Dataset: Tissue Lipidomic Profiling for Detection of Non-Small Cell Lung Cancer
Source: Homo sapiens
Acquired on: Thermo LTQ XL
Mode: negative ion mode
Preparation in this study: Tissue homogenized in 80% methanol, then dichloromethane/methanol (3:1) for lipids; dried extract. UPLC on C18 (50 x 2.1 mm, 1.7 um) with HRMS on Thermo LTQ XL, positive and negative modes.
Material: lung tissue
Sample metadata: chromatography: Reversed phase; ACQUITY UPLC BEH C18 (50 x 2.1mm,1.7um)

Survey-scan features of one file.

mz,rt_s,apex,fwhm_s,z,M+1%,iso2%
239.059,143,4.1e4,15,-,-,-
167.020,143,4.0e4,9,-,-,-
197.851,143,3.9e4,15,-,-,-
166.024,143,3.2e4,40,-,-,-
425.363,144,2.2e5,9,1,21,-
451.325,144,1.3e5,14,-,-,-
215.019,144,6.3e4,63,-,-,-
159.974,144,4.8e4,14,-,-,-
642.413,144,4.6e4,13,-,-,-
427.321,144,4.3e4,21,-,-,-
127.013,144,3.8e4,22,-,-,-
112.002,144,3.6e4,34,-,-,-
460.355,144,3.0e4,6,-,-,-
209.009,144,2.8e4,39,-,-,-
489.276,144,2.8e4,9,-,-,-
182.860,144,2.8e4,26,-,-,-
207.050,145,5.7e4,42,-,-,-
482.316,145,4.0e4,14,-,-,-
561.379,147,4.8e5,17,1,36,9
144.044,147,6.2e4,152,-,-,-
311.201,147,3.2e4,24,-,-,-
663.471,147,3.0e4,12,-,-,-
1074.915,148,5.6e4,12,-,-,-
124.002,148,2.9e4,36,-,-,-
813.511,148,2.7e4,23,-,-,-
918.571,148,2.6e4,15,-,-,-
662.439,149,4.0e4,9,-,-,-
472.345,150,3.0e5,9,1,29,-
758.497,150,6.4e4,12,1,62,-
147.019,150,2.9e4,38,-,-,-
580.361,151,4.7e5,20,1,34,8
153.029,151,3.9e4,14,-,-,-
564.388,151,3.7e4,11,-,-,-
608.429,153,1.3e5,13,1,36,-
486.371,153,2.9e4,8,-,-,-
609.361,153,2.8e4,7,-,-,-
491.373,154,2.7e4,11,-,-,-
518.360,155,3.1e5,15,1,33,-
582.413,155,2.1e5,15,1,35,-
666.434,156,1.3e5,13,1,33,-
